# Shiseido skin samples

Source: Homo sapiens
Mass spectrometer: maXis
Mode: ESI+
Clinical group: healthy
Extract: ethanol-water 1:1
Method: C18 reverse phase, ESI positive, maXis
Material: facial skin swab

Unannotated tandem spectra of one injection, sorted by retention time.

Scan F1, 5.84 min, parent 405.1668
strong (>30%): 369.136 388.892 405.164
medium (5-30%): 273.009 297.040 332.854 376.833 385.158 388.147 394.159

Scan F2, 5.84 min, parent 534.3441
strong (>30%): 117.094 131.103 244.911 271.108 356.864 363.248 401.835 486.313 530.123 531.335

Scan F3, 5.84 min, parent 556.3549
strong (>30%): 553.853 556.353
medium (5-30%): 133.089 177.110 247.090 407.195 458.392 544.664 547.288 554.834

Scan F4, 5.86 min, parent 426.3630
strong (>30%): 426.357
medium (5-30%): 162.137 277.010 307.267 308.265 327.258 339.885 364.280 370.131 405.164

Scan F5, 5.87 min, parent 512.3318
strong (>30%): 512.325
medium (5-30%): 147.174 161.119 194.119 202.111 232.930 359.134 498.493 507.488 510.227

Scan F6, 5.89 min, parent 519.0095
strong (>30%): 507.502 517.342
medium (5-30%): 191.127 310.694 370.873 398.859 480.485 498.488 498.999 507.013

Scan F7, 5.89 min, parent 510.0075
strong (>30%): 117.998 145.131 379.312 388.778 454.783 460.540 480.476 498.492 507.507 508.001

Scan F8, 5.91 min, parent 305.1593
strong (>30%): 305.157
medium (5-30%): 186.034 187.891 217.091 247.088 261.155 262.203 264.242 297.911 303.171

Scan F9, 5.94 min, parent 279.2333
strong (>30%): 95.087 177.133 203.913 211.955 216.187 223.161 260.937 261.052 268.822 273.923

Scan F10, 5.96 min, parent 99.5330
strong (>30%): 79.019 88.024
medium (5-30%): 81.061 89.026 96.872 97.031

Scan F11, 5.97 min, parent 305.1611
strong (>30%): 305.162
medium (5-30%): 147.108 260.923 293.026 301.917 303.242
weak (<5%): 264.086 287.203 288.929

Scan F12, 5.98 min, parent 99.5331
strong (>30%): 88.024 97.029
medium (5-30%): 79.017 91.029

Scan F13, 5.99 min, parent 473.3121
strong (>30%): 473.308
medium (5-30%): 225.002 266.949 305.132 321.138 372.812 434.274 440.163 440.809 470.377

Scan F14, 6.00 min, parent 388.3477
strong (>30%): 132.102 275.852 283.263 284.269 314.842 345.891 350.878 366.035 370.875
medium (5-30%): 349.850

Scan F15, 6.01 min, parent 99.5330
strong (>30%): 79.021 86.999 88.024 91.028 97.029

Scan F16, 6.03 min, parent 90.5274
strong (>30%): 88.024
medium (5-30%): 79.023

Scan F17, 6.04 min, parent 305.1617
strong (>30%): 135.117 218.107 240.900 269.852 275.906
medium (5-30%): 287.236

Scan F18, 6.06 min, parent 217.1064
strong (>30%): 217.106
medium (5-30%): 157.086 174.974
weak (<5%): 176.191

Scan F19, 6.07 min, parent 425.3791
strong (>30%): 175.041 322.306 322.343 323.310 425.374
medium (5-30%): 121.105 254.173 311.882 398.878 400.858

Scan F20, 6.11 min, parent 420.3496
strong (>30%): 104.073 209.049 216.117 282.108 307.848 321.141 341.265 368.142 388.229 401.175

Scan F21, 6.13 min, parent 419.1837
strong (>30%): 419.179
medium (5-30%): 104.074 222.982 269.926 321.899 365.145 401.172 403.200 410.709 417.252

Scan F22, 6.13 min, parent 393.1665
strong (>30%): 123.083 242.107 267.165 304.184 305.177 321.195 336.890 370.884 377.155 393.170

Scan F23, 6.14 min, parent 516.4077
strong (>30%): 516.407
medium (5-30%): 135.082 213.110 363.164 399.382 402.281 456.385 457.394 495.232 514.454

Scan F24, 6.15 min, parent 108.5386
strong (>30%): 91.028 97.030 100.033
medium (5-30%): 79.016
weak (<5%): 98.017

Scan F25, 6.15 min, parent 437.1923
strong (>30%): 419.179 437.187
medium (5-30%): 340.890 365.142 383.158 401.164 417.227 420.181 426.843 435.145

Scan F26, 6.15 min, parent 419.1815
strong (>30%): 419.175
medium (5-30%): 286.879 287.349 310.085 341.274 353.836 365.138 366.149 401.167 401.382

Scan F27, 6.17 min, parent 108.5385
strong (>30%): 81.062 87.005 88.025 89.967 97.030
medium (5-30%): 91.079 91.942

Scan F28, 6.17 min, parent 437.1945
strong (>30%): 419.176
medium (5-30%): 222.977 232.936 242.901 258.994 365.155 383.155 401.164 402.170 420.182

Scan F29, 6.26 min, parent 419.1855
strong (>30%): 365.142 392.380 401.168 419.179
medium (5-30%): 219.109 259.212 273.877 333.063 384.156 417.230

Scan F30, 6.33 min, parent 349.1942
strong (>30%): 175.066 197.059 207.065 220.092 244.097 263.081 270.850 277.162 281.089 340.889

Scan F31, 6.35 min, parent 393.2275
strong (>30%): 393.223
medium (5-30%): 115.044 207.050 211.088 214.951 237.062 255.119 328.378 361.888 362.370

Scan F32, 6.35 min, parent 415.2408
strong (>30%): 263.083 297.277 322.151 393.160 415.236
medium (5-30%): 247.080 307.139 394.852 398.859 407.489

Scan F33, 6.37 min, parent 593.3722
strong (>30%): 593.365
medium (5-30%): 591.869
weak (<5%): 89.060 207.054 277.926 348.339 452.329 453.717 496.404 525.141

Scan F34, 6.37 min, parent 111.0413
strong (>30%): 88.022 90.529 99.530 108.539

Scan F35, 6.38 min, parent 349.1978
strong (>30%): 220.096 349.199
medium (5-30%): 115.059 207.064 209.054 263.079 281.908 308.907 314.375 331.894

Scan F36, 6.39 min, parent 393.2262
strong (>30%): 189.046 263.080 390.884 391.240 393.228
medium (5-30%): 114.101 214.115 237.063 338.715 371.871

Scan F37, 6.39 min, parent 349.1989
strong (>30%): 161.132 211.091 213.918 220.097 251.911 312.390 326.167 327.178 328.684 329.382

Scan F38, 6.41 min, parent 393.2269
strong (>30%): 255.120 393.221
medium (5-30%): 161.133 162.139 233.107 242.108 250.117 307.104 343.863 351.129

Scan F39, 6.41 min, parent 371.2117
strong (>30%): 371.208
medium (5-30%): 103.077 107.088 167.065 259.049 289.103 303.224 344.919 357.177 369.292

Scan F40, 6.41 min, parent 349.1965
strong (>30%): 263.081 349.192
medium (5-30%): 207.056 230.929 242.905 247.884 277.086 303.231 320.892 347.215

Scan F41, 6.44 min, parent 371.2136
strong (>30%): 289.088 369.226 371.211
medium (5-30%): 189.075 213.124 300.812 303.237 324.322 331.398 369.298

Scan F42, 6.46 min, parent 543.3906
strong (>30%): 543.386
medium (5-30%): 520.296
weak (<5%): 166.089 189.045 221.143 289.157 498.801 523.555 541.313 541.374

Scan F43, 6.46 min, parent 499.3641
strong (>30%): 499.360
medium (5-30%): 149.029 488.976 497.318 497.342 497.398 497.812
weak (<5%): 207.055 305.107 361.213

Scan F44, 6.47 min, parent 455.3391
strong (>30%): 198.112 241.139 268.232 281.922 308.218 311.290 331.174 389.847 404.826 428.856

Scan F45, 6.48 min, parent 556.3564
strong (>30%): 99.121 241.219 403.805 515.782 548.888 553.340 553.567 553.838 554.346 554.369

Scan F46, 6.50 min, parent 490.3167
strong (>30%): 490.310
medium (5-30%): 487.301 487.801 488.296
weak (<5%): 133.086 177.111 233.073 254.145 479.828 487.354

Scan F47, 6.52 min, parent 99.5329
strong (>30%): 88.023 90.523 97.032 99.532
medium (5-30%): 76.518 97.534
weak (<5%): 90.809

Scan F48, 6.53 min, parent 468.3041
strong (>30%): 468.298
medium (5-30%): 465.291 465.795
weak (<5%): 89.060 133.084 151.101 177.114 188.103 233.067 340.850

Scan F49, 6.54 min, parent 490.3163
strong (>30%): 359.225 466.252 479.342 487.364 487.821 488.358 490.315
medium (5-30%): 253.143 255.231 444.380

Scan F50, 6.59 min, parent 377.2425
strong (>30%): 377.240
medium (5-30%): 233.069 289.194 308.902 322.126 348.896 355.226 355.725
weak (<5%): 189.042 332.936

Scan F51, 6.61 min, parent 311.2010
strong (>30%): 311.199
medium (5-30%): 207.053 233.070 277.097 289.185
weak (<5%): 161.066 251.079 259.086 278.098 289.682

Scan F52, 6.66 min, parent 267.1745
strong (>30%): 267.173
medium (5-30%): 163.025 207.056 210.143 245.160
weak (<5%): 161.178 183.080 189.044 251.087 253.080

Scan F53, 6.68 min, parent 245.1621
strong (>30%): 91.040 130.999 150.138 159.928 161.063 204.942 207.054 211.127 225.146 231.178

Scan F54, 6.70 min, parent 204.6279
strong (>30%): 131.004 135.043 149.127 169.160 193.116 201.099
medium (5-30%): 164.127

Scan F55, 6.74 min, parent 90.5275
strong (>30%): 79.018 79.522 88.024

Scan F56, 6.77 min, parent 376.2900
strong (>30%): 199.149 201.024 233.072 255.109 258.942 270.883 305.259 328.886 346.279 358.887

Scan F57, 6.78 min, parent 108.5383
strong (>30%): 79.019 88.025 95.033 97.029 100.017 100.032
medium (5-30%): 89.124

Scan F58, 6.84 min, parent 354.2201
strong (>30%): 354.222
medium (5-30%): 163.064 171.115 226.090 235.107 283.255 307.105 326.927 331.302 351.135

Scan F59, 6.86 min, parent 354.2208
strong (>30%): 160.055 174.078 175.026 182.077 205.039 246.904 250.926 283.263 340.889 348.087

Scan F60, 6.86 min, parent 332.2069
strong (>30%): 332.202
medium (5-30%): 198.086 236.869 275.087 279.177 283.262 283.284 283.896 284.286 293.076

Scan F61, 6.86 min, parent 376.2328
strong (>30%): 376.229
medium (5-30%): 145.054 167.065 208.178 213.090 226.098 264.119 284.274 352.144 368.235

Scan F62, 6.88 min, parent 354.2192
strong (>30%): 354.215
medium (5-30%): 117.077 151.050 195.076 235.101 237.071 249.065 263.235 283.268 352.205

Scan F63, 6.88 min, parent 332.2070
strong (>30%): 95.085 182.068 192.895 204.087 220.099 223.997 238.150 263.082 264.085 283.266

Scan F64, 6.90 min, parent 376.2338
strong (>30%): 138.043 197.037 264.120 283.264 333.129 336.200 336.230 340.370 340.879 356.209

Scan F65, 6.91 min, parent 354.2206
strong (>30%): 354.219
medium (5-30%): 189.047 191.076 218.099 219.059 226.096 235.099 283.262 307.108 329.158

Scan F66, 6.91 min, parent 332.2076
strong (>30%): 153.013 213.089 263.076 264.160 267.123 283.262 284.266 307.177 311.206 314.854

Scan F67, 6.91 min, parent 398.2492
strong (>30%): 398.246
medium (5-30%): 149.022 154.060 202.990 204.082 248.111 284.270 301.133 311.296 379.182

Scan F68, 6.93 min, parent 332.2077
strong (>30%): 213.088 332.206
medium (5-30%): 160.053 160.081 182.066 191.080 193.040 276.080 283.269 292.901

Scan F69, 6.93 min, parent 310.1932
strong (>30%): 191.075 310.192
medium (5-30%): 160.055 177.911 182.073 189.039 192.087 266.159 274.893 290.901

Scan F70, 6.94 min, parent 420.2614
strong (>30%): 253.182 268.887 283.273 289.117 301.145 353.190 360.866 363.829 404.883 405.120

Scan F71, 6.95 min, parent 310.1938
strong (>30%): 160.056 175.032 191.084 283.258 310.192
medium (5-30%): 147.048 239.122 293.079 296.074 300.921

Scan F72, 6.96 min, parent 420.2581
strong (>30%): 248.108 263.080 283.268 331.209 420.255
medium (5-30%): 202.085 226.106 286.140 317.156 339.692

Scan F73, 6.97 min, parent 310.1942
strong (>30%): 303.192 310.190
medium (5-30%): 97.101 159.120 160.061 182.075 191.077 276.699 284.261 304.186

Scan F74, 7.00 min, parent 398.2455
strong (>30%): 398.242
medium (5-30%): 160.055 182.072 248.108 270.129 283.266 301.908 323.205 324.210 354.725

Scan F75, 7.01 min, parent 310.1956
strong (>30%): 103.076 160.057 266.158 279.167 281.891 284.275 291.111 293.096 300.916
medium (5-30%): 288.979

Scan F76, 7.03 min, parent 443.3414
strong (>30%): 99.077 135.155 222.085 310.183 314.844 323.142 347.313 398.852 439.202 441.800

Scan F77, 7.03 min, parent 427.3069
strong (>30%): 233.068 263.884 273.928 277.101 281.897 290.093 300.179 347.887 409.871 410.446

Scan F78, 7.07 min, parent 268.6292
strong (>30%): 177.041 186.052 204.067 220.065 226.079 238.070 244.084 246.110 266.126 266.950

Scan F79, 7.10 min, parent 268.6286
strong (>30%): 127.108 150.089 196.909 204.067 215.073 226.075 237.102 246.110 254.071 262.022

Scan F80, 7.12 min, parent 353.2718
strong (>30%): 353.270
medium (5-30%): 121.072 219.033 220.094 293.174 307.261 329.201 331.151 331.236 342.220

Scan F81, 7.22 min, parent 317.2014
strong (>30%): 317.199
medium (5-30%): 167.067 189.079 198.083 263.084 283.265 307.105
weak (<5%): 175.029 207.052 298.123

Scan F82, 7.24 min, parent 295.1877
strong (>30%): 176.072 295.186
medium (5-30%): 154.058 175.065 219.055 237.067 263.084 283.262
weak (<5%): 249.138 293.231

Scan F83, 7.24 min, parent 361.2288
strong (>30%): 361.226
medium (5-30%): 207.057 220.106 233.106 242.114 263.083 283.265 284.265
weak (<5%): 167.064 189.044

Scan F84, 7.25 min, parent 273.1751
strong (>30%): 154.057 273.172
medium (5-30%): 132.045 156.058 175.027 219.056 237.069 251.157 260.161 263.079

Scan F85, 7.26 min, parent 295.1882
strong (>30%): 176.070 263.081 295.187
medium (5-30%): 154.056 181.038 201.044 207.053 219.059 237.068 283.263

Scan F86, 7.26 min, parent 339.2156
strong (>30%): 220.095 283.262
medium (5-30%): 167.069 189.074 198.081 207.053 219.056 263.074 284.269 307.108

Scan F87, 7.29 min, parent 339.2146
strong (>30%): 283.263 339.213
medium (5-30%): 167.064 211.093 219.053 220.097 263.078 307.104 317.190 337.208

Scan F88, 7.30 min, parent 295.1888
strong (>30%): 176.072 295.187
medium (5-30%): 219.052 263.076 283.262
weak (<5%): 167.061 193.038 195.880 207.049 285.264

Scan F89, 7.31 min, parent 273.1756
strong (>30%): 154.059 273.173
medium (5-30%): 145.019 198.902 219.059 232.947 237.060 239.914 263.083 271.207

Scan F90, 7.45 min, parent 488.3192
strong (>30%): 485.307 488.315
medium (5-30%): 309.282 311.293 485.353 485.807 486.307 486.343
weak (<5%): 237.062 277.091

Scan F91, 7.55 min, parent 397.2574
strong (>30%): 397.253
medium (5-30%): 167.059 189.077 242.111 255.115 264.121 277.098 309.280 311.295 395.278

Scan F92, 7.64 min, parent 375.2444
strong (>30%): 189.079 311.295
medium (5-30%): 167.064 176.072 233.110 242.114 263.077 281.090 307.105 312.297

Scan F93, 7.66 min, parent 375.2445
strong (>30%): 311.296 375.240
medium (5-30%): 189.042 189.081 207.053 219.055 233.105 242.108 263.081 307.104

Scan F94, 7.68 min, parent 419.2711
strong (>30%): 419.266
medium (5-30%): 233.104 255.119 277.130 307.108 311.294
weak (<5%): 167.064 211.095 286.132 395.155

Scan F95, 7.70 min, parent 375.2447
strong (>30%): 311.295 375.241
medium (5-30%): 167.064 211.092 219.052 233.106 242.110 263.080 333.139 351.132

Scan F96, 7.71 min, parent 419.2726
strong (>30%): 211.095 233.104 255.119 277.130 286.135 311.297
medium (5-30%): 207.059 234.105 307.100 395.153

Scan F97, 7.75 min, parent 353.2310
strong (>30%): 353.227
medium (5-30%): 154.057 167.069 175.028 211.090 220.095 263.076 307.108 311.294 351.135

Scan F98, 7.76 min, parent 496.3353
strong (>30%): 278.210 329.206 359.306 360.363 373.717 377.222 481.274 493.360 493.827 494.351

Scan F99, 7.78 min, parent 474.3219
strong (>30%): 474.318
medium (5-30%): 198.086 309.288 352.766 393.214 414.059 422.249 455.368 455.402 471.360

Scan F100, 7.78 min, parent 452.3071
strong (>30%): 452.304
medium (5-30%): 85.100 133.092 141.165 237.067 325.318 421.123 449.295 450.247 450.296

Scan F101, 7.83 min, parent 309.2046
strong (>30%): 176.071
medium (5-30%): 111.078 149.138 154.063 166.171 254.249 263.081 272.893 293.185 307.109

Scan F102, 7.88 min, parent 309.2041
strong (>30%): 176.071 263.080 307.107
medium (5-30%): 120.037 167.064 177.068 178.071 219.056 279.269 289.097

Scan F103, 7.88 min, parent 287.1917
strong (>30%): 154.057
medium (5-30%): 132.104 200.926 219.055 220.937 222.865 263.083 263.901 265.169 270.893

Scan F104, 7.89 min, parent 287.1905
strong (>30%): 154.058 175.023 263.085
medium (5-30%): 140.002 141.047 187.032 219.080 222.906 248.904 271.282

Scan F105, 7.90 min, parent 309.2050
strong (>30%): 154.060 176.069 263.082 309.203
medium (5-30%): 90.977 163.027 175.063 238.076 265.104 307.109

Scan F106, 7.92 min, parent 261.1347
strong (>30%): 176.118 220.909 222.117 225.066 243.918 245.229
medium (5-30%): 221.142 251.129

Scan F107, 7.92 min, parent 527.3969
strong (>30%): 527.390
medium (5-30%): 525.372
weak (<5%): 189.169 325.306 473.362 483.284 510.434 519.344 524.662 525.293

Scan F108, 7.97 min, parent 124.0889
strong (>30%): 124.088
weak (<5%): 104.440

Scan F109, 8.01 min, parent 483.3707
strong (>30%): 483.367
weak (<5%): 123.133 335.188 354.336 360.855 374.224 462.376 480.318 480.809 481.340

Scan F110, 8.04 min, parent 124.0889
strong (>30%): 124.089
weak (<5%): 81.841 116.827

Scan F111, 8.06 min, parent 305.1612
strong (>30%): 305.160
medium (5-30%): 159.137

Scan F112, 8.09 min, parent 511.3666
strong (>30%): 509.331 511.363
medium (5-30%): 125.097 177.162 344.806 410.308 414.782 480.812 508.833 509.453

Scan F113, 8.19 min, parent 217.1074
strong (>30%): 217.106
medium (5-30%): 133.104 151.940 192.970
weak (<5%): 203.231

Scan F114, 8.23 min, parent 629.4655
strong (>30%): 629.461
medium (5-30%): 283.261 627.441
weak (<5%): 107.071 133.089 186.158 207.056 532.178 565.381 598.417

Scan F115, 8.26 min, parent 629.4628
strong (>30%): 629.460
medium (5-30%): 627.446
weak (<5%): 185.131 234.008 312.314 318.862 429.085 583.444 615.172 627.311

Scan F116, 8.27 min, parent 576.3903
strong (>30%): 576.386
weak (<5%): 155.182 232.132 377.204 377.227 570.330 573.444 573.902 574.370 574.409

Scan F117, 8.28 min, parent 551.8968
strong (>30%): 133.085 189.164 322.867 333.182 336.255 341.334 359.054 527.987 543.389 549.453

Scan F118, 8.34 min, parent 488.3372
strong (>30%): 488.331
medium (5-30%): 89.061
weak (<5%): 133.084 166.095 177.117 233.110 314.749 437.238 477.845 481.270
